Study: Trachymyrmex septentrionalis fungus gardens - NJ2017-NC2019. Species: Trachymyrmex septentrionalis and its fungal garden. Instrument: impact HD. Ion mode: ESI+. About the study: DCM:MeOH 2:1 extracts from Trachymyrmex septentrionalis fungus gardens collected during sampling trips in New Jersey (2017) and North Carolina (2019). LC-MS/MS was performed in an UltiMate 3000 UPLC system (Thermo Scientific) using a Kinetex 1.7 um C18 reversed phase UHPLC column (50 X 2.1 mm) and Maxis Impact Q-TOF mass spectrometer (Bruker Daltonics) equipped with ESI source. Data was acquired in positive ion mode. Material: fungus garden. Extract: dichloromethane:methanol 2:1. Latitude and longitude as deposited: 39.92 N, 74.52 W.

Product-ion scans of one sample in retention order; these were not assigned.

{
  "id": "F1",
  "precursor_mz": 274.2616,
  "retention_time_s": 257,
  "mz_array": [88.0450, 102.0627, 106.0585, 230.2329, 256.2480, 257.2550, 274.2611],
  "intensity_array": [11, 4, 14, 7, 23, 4, 100]
}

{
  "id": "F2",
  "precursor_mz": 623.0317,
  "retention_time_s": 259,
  "mz_array": [269.9256, 289.9315, 291.9280, 331.9450, 351.9518, 373.9580, 393.9637, 413.9706, 415.9674, 455.9834, 457.9780, 475.9889, 477.9851, 478.9824, 540.0045, 541.0067, 558.0152, 623.0315],
  "intensity_array": [4, 6, 4, 12, 7, 4, 22, 12, 12, 17, 7, 23, 36, 4, 86, 9, 28, 100]
}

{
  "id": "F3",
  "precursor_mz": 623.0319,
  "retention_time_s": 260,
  "mz_array": [269.9266, 289.9315, 290.9164, 331.9439, 333.9413, 351.9509, 373.9570, 393.9643, 413.9702, 415.9671, 455.9839, 457.9790, 475.9911, 477.9850, 540.0045, 541.0065, 558.0162, 623.0320],
  "intensity_array": [4, 8, 5, 12, 4, 9, 5, 23, 15, 13, 19, 6, 17, 33, 89, 10, 30, 100]
}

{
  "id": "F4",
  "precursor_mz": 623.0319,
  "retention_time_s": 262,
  "mz_array": [289.9313, 290.9150, 311.9365, 331.9444, 351.9515, 353.9465, 393.9645, 413.9704, 415.9665, 455.9819, 457.9786, 475.9899, 477.9854, 478.9860, 540.0038, 541.0070, 558.0143, 623.0308],
  "intensity_array": [7, 4, 4, 10, 8, 4, 21, 14, 13, 19, 6, 20, 35, 4, 93, 12, 28, 100]
}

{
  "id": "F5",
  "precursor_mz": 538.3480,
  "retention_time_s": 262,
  "mz_array": [86.0664, 93.0401, 104.0791, 105.0799, 124.9773, 184.0532, 185.0591, 187.1310, 211.0752, 258.0956, 495.2711, 497.2852, 497.3179, 502.3200, 520.3379, 521.3322, 535.2969, 538.3429],
  "intensity_array": [5, 2, 13, 2, 5, 100, 10, 2, 2, 2, 2, 2, 3, 3, 15, 4, 2, 3]
}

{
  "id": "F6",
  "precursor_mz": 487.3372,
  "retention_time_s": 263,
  "mz_array": [93.0404, 95.0555, 133.0769, 145.0787, 147.0933, 161.1124, 173.1133, 175.1272, 187.1289, 189.1447, 201.1464, 205.1406, 233.1392, 235.1554, 441.3311, 469.3232, 485.3202, 487.3383],
  "intensity_array": [17, 18, 19, 26, 20, 17, 24, 26, 24, 22, 21, 25, 22, 17, 29, 19, 33, 100]
}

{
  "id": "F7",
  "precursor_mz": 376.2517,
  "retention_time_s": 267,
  "mz_array": [125.0462, 126.0298, 208.1292, 209.1130, 210.1039, 218.1126, 219.0976, 275.1636, 277.1694, 292.1906, 293.1760, 294.1746, 302.1743, 303.1792, 358.2434, 376.2523],
  "intensity_array": [2, 4, 3, 17, 2, 10, 3, 10, 1, 25, 15, 4, 33, 5, 4, 100]
}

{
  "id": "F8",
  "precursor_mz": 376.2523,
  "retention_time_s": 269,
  "mz_array": [109.0770, 125.0443, 126.0299, 191.1035, 208.1255, 209.1119, 210.1040, 218.1108, 219.1175, 274.1776, 275.1620, 292.1909, 293.1758, 294.1874, 302.1748, 303.1779, 358.2423, 376.2524],
  "intensity_array": [2, 2, 4, 2, 3, 16, 4, 10, 2, 2, 9, 32, 16, 2, 27, 11, 4, 100]
}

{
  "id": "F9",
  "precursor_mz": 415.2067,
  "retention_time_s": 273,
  "mz_array": [91.0249, 107.0586, 117.0447, 119.0593, 120.0638, 133.0392, 135.0552, 136.0596, 189.1456, 241.0124],
  "intensity_array": [5, 12, 6, 100, 14, 4, 15, 2, 3, 2]
}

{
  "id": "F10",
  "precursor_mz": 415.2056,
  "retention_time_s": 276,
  "mz_array": [91.0267, 107.0584, 109.0753, 117.0424, 119.0595, 120.0629, 133.0426, 133.0771, 135.0563, 145.0776, 157.0805, 159.0957, 184.0561, 357.1796, 413.2490],
  "intensity_array": [3, 11, 3, 3, 100, 9, 4, 3, 22, 4, 2, 3, 3, 2, 2]
}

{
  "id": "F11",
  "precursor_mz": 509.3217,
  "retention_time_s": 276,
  "mz_array": [133.0781, 189.1445, 435.2874, 461.3301, 507.3039, 509.3199],
  "intensity_array": [3, 2, 3, 4, 20, 100]
}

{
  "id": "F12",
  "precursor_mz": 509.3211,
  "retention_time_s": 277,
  "mz_array": [147.0973, 201.1480, 383.2861, 413.2269, 461.3275, 506.2737, 507.3051, 509.3186],
  "intensity_array": [2, 3, 3, 3, 3, 2, 60, 100]
}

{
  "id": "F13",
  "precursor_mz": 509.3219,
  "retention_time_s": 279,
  "mz_array": [109.0743, 133.0764, 135.0959, 145.0793, 159.0951, 163.1255, 165.0706, 184.0540, 307.1426, 506.3066, 507.3044, 509.3200],
  "intensity_array": [6, 6, 5, 7, 6, 8, 5, 6, 5, 6, 100, 76]
}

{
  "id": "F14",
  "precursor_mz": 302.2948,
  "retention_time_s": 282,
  "mz_array": [88.0461, 106.0588, 133.0743, 171.0936, 284.2839, 302.2945],
  "intensity_array": [10, 11, 4, 4, 16, 100]
}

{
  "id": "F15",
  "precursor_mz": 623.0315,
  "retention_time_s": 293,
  "mz_array": [287.9358, 289.9323, 290.9149, 331.9451, 351.9521, 393.9639, 395.9596, 413.9719, 415.9661, 455.9830, 457.9794, 475.9902, 477.9857, 478.9846, 540.0042, 541.0070, 558.0144, 623.0320],
  "intensity_array": [5, 6, 4, 10, 8, 21, 4, 12, 11, 18, 5, 20, 33, 4, 89, 10, 28, 100]
}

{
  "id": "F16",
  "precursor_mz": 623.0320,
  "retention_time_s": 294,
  "mz_array": [287.9355, 289.9314, 290.9154, 329.9510, 331.9442, 351.9516, 353.9457, 393.9637, 413.9719, 415.9684, 455.9825, 457.9778, 475.9891, 477.9850, 540.0037, 541.0064, 558.0158, 623.0314],
  "intensity_array": [5, 7, 4, 4, 10, 10, 5, 22, 14, 13, 17, 6, 21, 35, 87, 9, 32, 100]
}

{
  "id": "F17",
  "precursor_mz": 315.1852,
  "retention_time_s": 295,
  "mz_array": [107.0576, 129.0444, 131.0609, 145.0401, 147.0583, 147.0936, 157.0427, 159.0933, 171.0602, 173.0733, 187.0931, 188.0960, 197.1137, 199.0939, 209.1164, 213.1117, 227.1273, 315.1843],
  "intensity_array": [3, 3, 11, 5, 9, 3, 8, 4, 14, 3, 100, 9, 3, 11, 12, 13, 8, 11]
}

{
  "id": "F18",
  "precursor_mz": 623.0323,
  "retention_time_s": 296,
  "mz_array": [287.9373, 289.9320, 290.9167, 331.9445, 351.9517, 353.9465, 373.9572, 393.9632, 413.9703, 415.9668, 455.9833, 457.9807, 475.9898, 477.9861, 540.0042, 541.0072, 558.0157, 623.0323],
  "intensity_array": [4, 7, 4, 13, 9, 5, 4, 21, 12, 13, 17, 6, 21, 37, 94, 10, 29, 100]
}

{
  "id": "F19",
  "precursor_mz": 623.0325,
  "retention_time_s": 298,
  "mz_array": [289.9309, 311.9359, 331.9445, 349.9551, 351.9527, 353.9461, 393.9641, 413.9718, 415.9660, 455.9842, 457.9781, 475.9890, 477.9851, 478.9823, 540.0046, 541.0087, 558.0162, 623.0318],
  "intensity_array": [6, 4, 12, 4, 7, 4, 22, 14, 11, 18, 5, 21, 35, 4, 86, 10, 30, 100]
}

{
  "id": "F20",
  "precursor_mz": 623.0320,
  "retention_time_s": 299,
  "mz_array": [269.9236, 289.9313, 290.9160, 331.9451, 351.9514, 373.9571, 393.9635, 395.9611, 413.9704, 415.9666, 455.9819, 457.9774, 475.9903, 477.9850, 540.0040, 541.0067, 558.0150, 623.0316],
  "intensity_array": [6, 6, 5, 14, 11, 5, 24, 6, 17, 16, 22, 7, 26, 37, 97, 12, 33, 100]
}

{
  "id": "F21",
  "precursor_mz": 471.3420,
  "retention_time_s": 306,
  "mz_array": [107.0578, 109.0734, 121.0745, 135.0946, 147.0923, 159.0937, 161.1127, 175.1300, 177.1423, 187.1321, 189.1451, 191.1592, 201.1461, 205.1395, 217.1435, 235.1534, 425.3336, 471.3425],
  "intensity_array": [16, 10, 10, 11, 13, 13, 11, 14, 14, 11, 34, 12, 16, 16, 12, 18, 19, 100]
}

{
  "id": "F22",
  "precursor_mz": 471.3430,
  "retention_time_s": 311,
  "mz_array": [95.0563, 135.0934, 147.0942, 175.1280, 177.1443, 187.1290, 189.1459, 191.1621, 203.1616, 205.1411, 217.1419, 235.1538, 271.1921, 407.3265, 409.3383, 425.3352, 426.3400, 471.3441],
  "intensity_array": [10, 9, 8, 14, 11, 8, 26, 7, 11, 10, 14, 19, 8, 8, 9, 20, 7, 100]
}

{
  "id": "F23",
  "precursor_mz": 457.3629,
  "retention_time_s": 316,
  "mz_array": [95.0567, 107.0575, 109.0734, 119.0584, 121.0757, 123.0909, 133.0754, 135.0561, 135.0930, 147.0925, 161.0744, 175.1267, 189.1458, 197.1111, 203.1623, 235.1589, 439.3527, 457.3646],
  "intensity_array": [9, 9, 10, 7, 11, 14, 11, 7, 14, 7, 6, 6, 9, 6, 7, 9, 11, 100]
}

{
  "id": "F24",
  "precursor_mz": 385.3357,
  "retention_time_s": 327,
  "mz_array": [83.0550, 85.0090, 95.0572, 96.0535, 97.0374, 103.0221, 107.0572, 109.0747, 135.0934, 149.1101, 268.2868, 269.2910, 282.3057, 292.2886, 293.2801, 310.2991, 311.2996, 385.3360],
  "intensity_array": [9, 6, 11, 8, 9, 7, 8, 18, 9, 9, 100, 24, 6, 34, 8, 68, 23, 20]
}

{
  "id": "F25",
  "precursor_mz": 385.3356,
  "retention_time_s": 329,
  "mz_array": [81.0391, 83.0552, 95.0561, 96.0520, 97.0361, 97.0727, 103.0223, 109.0744, 121.0752, 149.1105, 268.2874, 269.2907, 282.3044, 292.2881, 293.2795, 310.2997, 311.3012, 385.3366],
  "intensity_array": [8, 8, 7, 6, 9, 11, 9, 12, 10, 12, 100, 17, 7, 28, 8, 47, 20, 16]
}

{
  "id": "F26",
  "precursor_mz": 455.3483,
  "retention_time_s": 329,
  "mz_array": [95.0561, 121.0748, 133.0770, 135.0929, 147.0946, 149.0737, 161.1104, 173.1125, 175.1277, 189.1443, 191.1627, 203.1600, 207.1553, 221.1721, 303.2217, 437.3342, 453.3265, 455.3464],
  "intensity_array": [10, 11, 12, 11, 11, 11, 9, 10, 19, 12, 14, 19, 8, 7, 7, 18, 8, 100]
}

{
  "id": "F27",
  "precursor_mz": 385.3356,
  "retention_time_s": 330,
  "mz_array": [83.0546, 95.0564, 96.0517, 97.0358, 97.0722, 103.0228, 107.0588, 109.0745, 111.0899, 123.0900, 149.1113, 268.2867, 269.2905, 282.3040, 292.2892, 310.3004, 311.2973, 385.3331],
  "intensity_array": [8, 11, 7, 11, 13, 8, 8, 14, 9, 8, 10, 100, 18, 7, 25, 59, 18, 16]
}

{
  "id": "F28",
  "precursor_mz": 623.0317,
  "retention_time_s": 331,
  "mz_array": [289.9315, 290.9167, 331.9453, 351.9515, 373.9561, 393.9644, 395.9597, 413.9709, 415.9665, 455.9831, 457.9786, 475.9890, 477.9863, 478.9812, 540.0042, 541.0062, 558.0143, 623.0320],
  "intensity_array": [6, 5, 9, 8, 5, 20, 4, 12, 14, 16, 5, 18, 33, 5, 93, 10, 29, 100]
}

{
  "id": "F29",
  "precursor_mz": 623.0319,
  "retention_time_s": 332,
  "mz_array": [269.9246, 289.9334, 291.9275, 331.9439, 351.9508, 373.9570, 393.9640, 413.9701, 415.9665, 455.9838, 457.9796, 475.9905, 477.9858, 478.9831, 540.0047, 541.0073, 558.0150, 623.0310],
  "intensity_array": [4, 5, 5, 10, 7, 4, 20, 12, 14, 17, 4, 17, 34, 5, 83, 9, 27, 100]
}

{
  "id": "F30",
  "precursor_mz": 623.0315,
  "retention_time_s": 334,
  "mz_array": [269.9245, 289.9319, 331.9439, 333.9404, 351.9517, 353.9471, 393.9648, 413.9704, 415.9673, 455.9828, 457.9786, 475.9897, 477.9857, 478.9837, 540.0042, 541.0045, 558.0148, 623.0316],
  "intensity_array": [5, 8, 12, 6, 9, 4, 20, 14, 13, 23, 7, 21, 36, 4, 96, 11, 32, 100]
}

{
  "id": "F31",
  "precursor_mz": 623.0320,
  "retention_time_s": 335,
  "mz_array": [147.0217, 289.9318, 290.9152, 331.9436, 351.9520, 353.9492, 373.9578, 393.9642, 413.9697, 415.9672, 455.9822, 457.9784, 475.9903, 477.9849, 540.0040, 541.0068, 558.0146, 623.0319],
  "intensity_array": [5, 5, 5, 12, 7, 5, 4, 22, 13, 10, 15, 6, 20, 34, 91, 10, 28, 100]
}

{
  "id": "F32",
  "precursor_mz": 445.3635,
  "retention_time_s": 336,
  "mz_array": [95.0555, 109.0748, 121.0776, 133.0770, 135.0922, 145.0804, 157.0787, 159.0950, 161.0756, 173.0767, 175.0905, 191.0863, 269.1767, 385.2979, 409.3392, 427.3531, 428.3517, 445.3625],
  "intensity_array": [12, 16, 11, 18, 12, 16, 15, 12, 10, 12, 19, 13, 14, 13, 13, 22, 12, 100]
}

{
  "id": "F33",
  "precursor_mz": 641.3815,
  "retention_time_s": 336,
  "mz_array": [184.0537, 187.0164, 465.1909, 480.2136, 506.1954, 517.2231, 518.2250, 535.2300, 551.2299, 552.2376, 553.2388, 579.2206, 580.2310, 595.2570, 621.2285, 622.2747, 639.2443, 641.3812],
  "intensity_array": [13, 12, 7, 6, 6, 14, 7, 11, 7, 36, 12, 14, 15, 6, 11, 7, 34, 100]
}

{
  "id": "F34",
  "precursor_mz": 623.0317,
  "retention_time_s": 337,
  "mz_array": [147.0214, 287.9362, 289.9307, 331.9449, 351.9501, 393.9639, 413.9701, 415.9653, 455.9837, 457.9788, 475.9901, 477.9864, 540.0035, 541.0056, 545.2173, 558.0135, 605.2399, 623.0316],
  "intensity_array": [9, 5, 6, 11, 8, 22, 13, 11, 19, 7, 24, 37, 89, 10, 6, 29, 7, 100]
}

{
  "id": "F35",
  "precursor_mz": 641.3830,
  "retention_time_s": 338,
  "mz_array": [163.0920, 187.0165, 188.0239, 189.0965, 203.0481, 477.3285, 543.3239, 550.2167, 552.2332, 579.2242, 597.3995, 638.4133, 638.4590, 639.2443, 639.4072, 641.3828],
  "intensity_array": [7, 15, 5, 5, 5, 10, 4, 4, 11, 5, 5, 5, 6, 11, 8, 100]
}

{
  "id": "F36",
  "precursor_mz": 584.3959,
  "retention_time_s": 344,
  "mz_array": [164.0149, 297.3216, 379.2524, 409.3451, 558.0156, 566.3839, 581.6409, 582.6472, 584.3934],
  "intensity_array": [4, 4, 2, 2, 5, 3, 11, 5, 100]
}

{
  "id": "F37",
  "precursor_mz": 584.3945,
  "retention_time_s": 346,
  "mz_array": [124.0127, 164.0121, 184.0558, 296.3224, 469.3342, 558.0167, 566.3861, 581.3608, 581.6398, 582.6391, 584.3939],
  "intensity_array": [2, 6, 2, 2, 1, 3, 2, 2, 8, 2, 100]
}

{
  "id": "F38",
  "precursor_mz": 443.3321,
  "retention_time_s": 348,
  "mz_array": [93.0421, 107.0590, 109.0742, 119.0621, 121.0750, 147.0909, 157.0796, 161.1112, 163.0892, 163.1254, 185.1141, 187.1268, 269.1779, 428.4170, 440.3824, 441.3339, 441.3896, 443.3287],
  "intensity_array": [4, 3, 5, 3, 3, 3, 4, 3, 3, 5, 4, 3, 3, 3, 12, 3, 4, 100]
}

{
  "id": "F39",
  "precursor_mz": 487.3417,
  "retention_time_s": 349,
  "mz_array": [133.0773, 187.1263, 191.1585, 219.1205, 285.1742, 339.2592, 359.2090, 381.3072, 423.3201, 424.3246, 439.3240, 441.3289, 469.3276, 470.3297, 471.3265, 485.1086, 485.3216, 485.3620],
  "intensity_array": [5, 4, 4, 4, 5, 5, 3, 10, 33, 19, 5, 3, 100, 36, 7, 16, 10, 5]
}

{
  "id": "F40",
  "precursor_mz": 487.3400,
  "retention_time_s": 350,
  "mz_array": [95.0542, 121.0738, 137.1071, 285.1739, 287.1903, 331.1792, 359.2150, 381.3102, 423.3199, 424.3225, 427.3081, 451.3168, 469.3268, 470.3323, 471.3356, 485.1107, 485.3192, 485.3576],
  "intensity_array": [4, 5, 5, 8, 5, 4, 4, 11, 30, 11, 4, 4, 100, 40, 6, 10, 8, 6]
}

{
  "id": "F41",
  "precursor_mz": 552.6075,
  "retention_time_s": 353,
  "mz_array": [97.0734, 109.0705, 223.0794, 256.2495, 296.3200, 297.3228, 300.3124, 324.3509, 509.3203, 515.2941, 534.5872, 535.5989, 549.3783, 550.3875, 550.6251, 552.6070],
  "intensity_array": [2, 3, 2, 3, 58, 18, 5, 2, 4, 2, 6, 6, 6, 3, 7, 100]
}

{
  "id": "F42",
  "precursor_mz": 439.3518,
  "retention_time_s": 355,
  "mz_array": [95.0564, 107.0580, 109.0736, 119.0595, 121.0751, 133.0766, 135.0923, 147.0935, 149.1097, 161.1112, 163.1266, 175.1278, 189.1448, 191.1606, 201.1451, 203.1617, 204.1648, 205.1774],
  "intensity_array": [14, 11, 12, 13, 21, 23, 22, 17, 16, 12, 13, 13, 36, 41, 16, 100, 14, 17]
}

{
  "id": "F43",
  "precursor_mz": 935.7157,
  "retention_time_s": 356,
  "mz_array": [121.0763, 184.0522, 279.2191, 465.2898, 477.3261, 479.3468, 480.3492, 481.2851, 481.3575, 482.2896, 497.3555, 931.6021, 933.5126, 933.5758],
  "intensity_array": [4, 8, 6, 7, 5, 100, 34, 18, 14, 10, 10, 6, 5, 5]
}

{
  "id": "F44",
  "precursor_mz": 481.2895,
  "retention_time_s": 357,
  "mz_array": [122.0803, 140.0487, 168.0433, 189.1448, 355.2165, 356.2186, 373.2300, 383.3242, 384.3242, 433.2115, 479.3116, 481.2893],
  "intensity_array": [2, 4, 6, 2, 48, 13, 3, 6, 4, 2, 12, 100]
}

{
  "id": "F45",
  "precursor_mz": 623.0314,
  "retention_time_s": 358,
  "mz_array": [289.9314, 291.9268, 331.9453, 351.9523, 393.9640, 395.9611, 413.9712, 415.9670, 455.9819, 457.9794, 475.9910, 477.9859, 538.2571, 540.0040, 541.0068, 558.0153, 565.2423, 623.0312],
  "intensity_array": [6, 4, 9, 8, 20, 4, 11, 11, 17, 4, 18, 32, 7, 82, 11, 29, 5, 100]
}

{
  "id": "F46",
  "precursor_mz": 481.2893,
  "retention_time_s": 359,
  "mz_array": [123.0923, 140.0468, 149.1086, 151.1305, 168.0446, 169.0482, 355.2163, 356.2200, 357.2202, 373.2301, 383.3236, 439.3294, 479.3107, 481.2892],
  "intensity_array": [2, 7, 3, 2, 13, 2, 41, 13, 2, 3, 9, 2, 8, 100]
}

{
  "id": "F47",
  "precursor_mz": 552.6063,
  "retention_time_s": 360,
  "mz_array": [85.0735, 181.0665, 282.3049, 283.2528, 296.3206, 297.3232, 300.3158, 340.3116, 341.3073, 509.3281, 517.3196, 534.5967, 535.5966, 549.3661, 550.3015, 550.3680, 550.6313, 552.6071],
  "intensity_array": [2, 2, 4, 3, 64, 15, 8, 4, 2, 2, 2, 10, 3, 2, 2, 2, 9, 100]
}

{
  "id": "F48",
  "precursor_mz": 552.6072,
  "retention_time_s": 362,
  "mz_array": [268.2917, 282.2987, 283.2499, 283.3021, 296.3199, 297.3239, 298.3327, 300.3164, 301.3158, 324.3481, 514.3257, 515.3111, 534.5954, 535.5997, 536.5931, 550.3535, 550.6254, 552.6055],
  "intensity_array": [1, 2, 1, 2, 52, 13, 2, 9, 1, 1, 2, 1, 7, 4, 1, 2, 8, 100]
}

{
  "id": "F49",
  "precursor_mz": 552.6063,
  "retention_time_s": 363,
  "mz_array": [171.0979, 282.2997, 296.3202, 297.3241, 298.3225, 300.3170, 324.3526, 513.3209, 515.3091, 534.5981, 535.5968, 536.6041, 550.6270, 552.6064],
  "intensity_array": [1, 2, 52, 9, 1, 6, 2, 2, 1, 8, 4, 1, 9, 100]
}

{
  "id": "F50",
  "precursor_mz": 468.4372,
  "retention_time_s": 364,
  "mz_array": [95.0575, 102.0642, 103.0644, 123.0933, 135.0925, 149.0428, 191.0866, 203.1577, 311.2843, 312.2914, 328.3131, 368.3454, 369.3510, 453.3317, 465.3229, 466.3136, 468.4379],
  "intensity_array": [8, 11, 5, 6, 5, 5, 5, 5, 77, 12, 10, 100, 35, 40, 10, 6, 62]
}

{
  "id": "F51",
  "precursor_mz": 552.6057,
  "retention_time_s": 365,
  "mz_array": [71.0520, 109.0745, 210.0609, 239.2213, 268.2892, 296.3200, 297.3246, 298.3261, 300.3174, 324.3542, 481.3893, 534.5918, 535.5934, 549.4060, 549.4885, 550.3734, 550.6280, 552.6062],
  "intensity_array": [1, 1, 2, 1, 2, 47, 17, 2, 4, 1, 1, 6, 3, 1, 2, 2, 6, 100]
}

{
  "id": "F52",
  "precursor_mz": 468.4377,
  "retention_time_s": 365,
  "mz_array": [83.0551, 102.0646, 123.0910, 161.1097, 175.1293, 187.1272, 311.2832, 312.2880, 328.3123, 368.3463, 369.3509, 435.3116, 453.3354, 454.3309, 465.2864, 465.3138, 466.3391, 468.4361],
  "intensity_array": [8, 11, 10, 7, 6, 7, 55, 12, 22, 100, 36, 6, 37, 13, 6, 10, 6, 60]
}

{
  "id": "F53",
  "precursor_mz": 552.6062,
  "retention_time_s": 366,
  "mz_array": [81.0399, 109.0730, 237.0949, 282.3017, 283.2478, 296.3196, 297.3233, 298.3206, 300.3178, 301.3162, 509.3468, 534.5956, 535.6036, 536.6027, 538.3842, 549.4185, 550.6292, 552.6068],
  "intensity_array": [1, 2, 1, 3, 1, 60, 13, 2, 5, 2, 1, 12, 5, 2, 2, 1, 9, 100]
}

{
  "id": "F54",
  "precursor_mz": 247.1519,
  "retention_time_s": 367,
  "mz_array": [107.0315, 124.0617, 125.0656, 148.0649, 165.0930, 206.1239],
  "intensity_array": [17, 100, 9, 32, 10, 5]
}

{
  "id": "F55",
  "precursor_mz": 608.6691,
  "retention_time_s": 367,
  "mz_array": [147.0937, 157.0798, 159.0945, 253.1789, 296.3202, 299.2632, 352.3856, 383.3558, 393.3456, 394.3470, 411.3568, 412.3562, 531.2384, 589.2453, 590.6594, 591.2601, 606.4349, 608.6719],
  "intensity_array": [7, 11, 11, 5, 23, 5, 22, 9, 62, 15, 57, 15, 5, 10, 7, 10, 6, 100]
}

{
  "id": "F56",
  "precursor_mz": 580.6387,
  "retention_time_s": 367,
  "mz_array": [121.0763, 124.0146, 184.0525, 268.2883, 296.3198, 297.3244, 300.3192, 324.3539, 325.3544, 352.3832, 353.3864, 562.6325, 563.6386, 577.3983, 578.3630, 578.4031, 578.6580, 580.6397],
  "intensity_array": [2, 2, 3, 11, 19, 4, 2, 13, 4, 7, 3, 5, 2, 2, 2, 2, 8, 100]
}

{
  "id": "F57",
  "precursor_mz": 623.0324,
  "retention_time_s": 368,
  "mz_array": [269.9242, 287.9358, 289.9319, 291.9266, 331.9455, 351.9510, 373.9569, 393.9637, 413.9705, 415.9655, 455.9830, 457.9787, 475.9914, 477.9865, 540.0037, 541.0070, 558.0150, 623.0315],
  "intensity_array": [4, 4, 5, 4, 11, 8, 5, 19, 13, 11, 16, 6, 18, 36, 85, 9, 27, 100]
}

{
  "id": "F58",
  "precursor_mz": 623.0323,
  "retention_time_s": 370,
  "mz_array": [289.9312, 291.9278, 329.9489, 331.9455, 351.9514, 353.9471, 393.9634, 395.9609, 413.9714, 415.9669, 455.9832, 457.9790, 475.9894, 477.9853, 540.0037, 541.0078, 558.0153, 623.0312],
  "intensity_array": [5, 4, 5, 8, 7, 4, 18, 4, 11, 11, 16, 5, 19, 32, 81, 9, 23, 100]
}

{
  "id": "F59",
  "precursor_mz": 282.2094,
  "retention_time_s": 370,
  "mz_array": [106.0386, 134.0723, 135.0754, 210.1100, 211.1190, 212.1277, 282.2089],
  "intensity_array": [2, 83, 7, 10, 14, 2, 100]
}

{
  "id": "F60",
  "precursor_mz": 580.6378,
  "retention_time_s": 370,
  "mz_array": [187.1141, 268.2864, 269.2910, 296.3211, 297.3217, 300.3097, 310.3318, 313.2622, 324.3527, 325.3586, 328.3512, 352.3863, 437.3385, 562.6282, 563.6240, 578.3965, 578.6516, 580.6388],
  "intensity_array": [1, 5, 3, 19, 4, 2, 2, 2, 16, 4, 4, 5, 2, 6, 2, 2, 7, 100]
}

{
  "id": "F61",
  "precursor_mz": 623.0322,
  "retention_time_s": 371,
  "mz_array": [289.9322, 291.9271, 311.9367, 331.9442, 351.9514, 353.9473, 393.9642, 413.9712, 415.9661, 455.9839, 457.9783, 475.9885, 477.9852, 540.0039, 541.0071, 558.0155, 621.2700, 623.0314],
  "intensity_array": [6, 4, 4, 11, 7, 5, 19, 13, 12, 16, 5, 20, 33, 91, 11, 26, 8, 100]
}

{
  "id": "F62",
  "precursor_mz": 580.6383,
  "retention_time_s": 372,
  "mz_array": [177.0353, 268.2883, 272.2857, 296.3199, 297.3249, 300.3184, 324.3517, 325.3564, 328.3468, 352.3869, 353.3872, 562.6288, 563.6228, 577.3387, 577.3964, 578.3913, 578.6607, 580.6370],
  "intensity_array": [5, 6, 2, 25, 4, 2, 14, 3, 3, 6, 3, 7, 2, 2, 2, 3, 16, 100]
}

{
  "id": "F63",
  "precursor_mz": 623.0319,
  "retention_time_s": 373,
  "mz_array": [289.9315, 329.9484, 331.9454, 333.9401, 351.9519, 353.9486, 393.9633, 413.9697, 415.9673, 455.9825, 457.9791, 475.9892, 477.9854, 540.0042, 541.0066, 558.0139, 559.0157, 623.0317],
  "intensity_array": [6, 4, 12, 4, 7, 5, 17, 13, 11, 15, 6, 19, 32, 85, 9, 31, 4, 100]
}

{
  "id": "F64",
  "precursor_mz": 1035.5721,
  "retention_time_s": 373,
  "mz_array": [259.1554, 260.1590, 489.2041, 545.2680, 561.2650, 637.2994, 693.3592, 694.3744, 732.4224, 766.4245, 937.5825, 969.5718, 970.5771, 971.5922, 1002.5767, 1003.5750, 1004.5779, 1035.5685],
  "intensity_array": [35, 19, 15, 10, 21, 9, 11, 16, 11, 12, 10, 37, 26, 12, 66, 40, 14, 100]
}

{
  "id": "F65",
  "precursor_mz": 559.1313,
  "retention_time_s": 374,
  "mz_array": [203.1619, 223.0482, 224.0484, 225.0246, 227.0227, 283.2489, 286.9960, 301.0460, 301.1992, 356.0651, 357.0586, 358.0595, 538.3808, 539.3901, 539.4244, 556.3989, 557.4064, 559.1282],
  "intensity_array": [3, 8, 8, 4, 5, 3, 8, 4, 4, 6, 11, 4, 4, 4, 4, 11, 5, 100]
}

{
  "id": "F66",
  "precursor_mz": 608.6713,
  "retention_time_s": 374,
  "mz_array": [137.0698, 184.0556, 296.3192, 297.3252, 300.3137, 324.3509, 338.3706, 352.3852, 353.3882, 393.3488, 411.3571, 547.2283, 549.2430, 590.6609, 591.6658, 605.3986, 606.6595, 608.6703],
  "intensity_array": [2, 2, 23, 6, 2, 2, 2, 24, 8, 2, 2, 2, 1, 7, 3, 2, 2, 100]
}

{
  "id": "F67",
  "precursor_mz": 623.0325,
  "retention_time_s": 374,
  "mz_array": [289.9319, 291.9277, 331.9443, 333.9403, 351.9507, 353.9462, 393.9632, 413.9704, 415.9669, 455.9820, 457.9806, 475.9900, 477.9849, 540.0034, 541.0070, 558.0151, 621.2719, 623.0318],
  "intensity_array": [7, 5, 11, 5, 11, 5, 20, 15, 12, 18, 6, 20, 36, 91, 11, 29, 5, 100]
}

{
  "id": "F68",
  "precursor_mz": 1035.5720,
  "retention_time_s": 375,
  "mz_array": [259.1549, 260.1570, 489.2052, 528.2702, 561.2648, 693.3607, 694.3690, 709.3511, 732.4225, 766.4246, 936.5752, 969.5778, 970.5881, 971.5822, 1002.5740, 1003.5795, 1004.5750, 1035.5717],
  "intensity_array": [25, 9, 18, 12, 20, 12, 13, 11, 9, 11, 9, 43, 30, 14, 76, 35, 13, 100]
}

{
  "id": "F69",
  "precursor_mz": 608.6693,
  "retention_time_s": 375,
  "mz_array": [296.3195, 297.3233, 300.3160, 338.3768, 352.3852, 353.3911, 356.3807, 411.3563, 475.2096, 547.2307, 550.2518, 590.6544, 591.6539, 605.3727, 605.4183, 606.3990, 606.6555, 608.6701],
  "intensity_array": [19, 3, 3, 2, 14, 5, 3, 1, 2, 2, 1, 6, 2, 1, 1, 1, 1, 100]
}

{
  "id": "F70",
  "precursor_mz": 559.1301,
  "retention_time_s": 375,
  "mz_array": [168.0470, 182.0640, 223.0482, 224.0461, 225.0289, 286.0012, 299.0483, 300.0466, 311.2808, 357.0591, 359.2431, 519.3040, 520.3082, 538.3892, 539.3889, 556.3973, 557.3737, 559.1310],
  "intensity_array": [8, 6, 5, 9, 7, 6, 7, 5, 6, 10, 7, 12, 11, 12, 14, 23, 6, 100]
}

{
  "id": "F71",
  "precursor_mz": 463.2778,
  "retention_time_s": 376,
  "mz_array": [95.0549, 145.0396, 165.0679, 177.1454, 187.0944, 297.2503, 299.0549, 355.2155, 356.2191, 373.2341, 460.4578, 461.3231, 463.2781],
  "intensity_array": [3, 2, 2, 3, 2, 2, 2, 40, 9, 3, 2, 2, 100]
}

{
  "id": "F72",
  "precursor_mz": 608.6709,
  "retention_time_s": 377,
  "mz_array": [184.0536, 215.1670, 294.3007, 296.3209, 297.3244, 300.3114, 324.3543, 352.3872, 353.3894, 356.3806, 475.2097, 550.2535, 590.6582, 591.6616, 605.3922, 605.4458, 606.3956, 608.6710],
  "intensity_array": [2, 1, 1, 17, 5, 3, 2, 15, 5, 3, 1, 3, 6, 2, 1, 2, 3, 100]
}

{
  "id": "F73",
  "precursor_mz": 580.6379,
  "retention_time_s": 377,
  "mz_array": [147.0589, 268.2866, 269.2866, 272.2837, 296.3220, 297.3241, 324.3521, 325.3561, 328.3480, 352.3842, 353.3823, 541.2813, 562.6288, 563.6309, 578.4081, 578.6123, 578.6604, 580.6378],
  "intensity_array": [1, 10, 1, 2, 20, 5, 13, 5, 3, 6, 2, 2, 9, 3, 2, 2, 13, 100]
}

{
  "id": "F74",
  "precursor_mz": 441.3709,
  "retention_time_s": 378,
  "mz_array": [95.0563, 107.0574, 109.0737, 121.0745, 133.0762, 135.0934, 149.1113, 161.1120, 163.1281, 175.1284, 177.1436, 191.1593, 201.1453, 203.1615, 219.1579, 220.1615, 233.1736, 439.3135],
  "intensity_array": [5, 5, 7, 9, 9, 9, 6, 8, 5, 12, 41, 8, 9, 6, 100, 14, 10, 6]
}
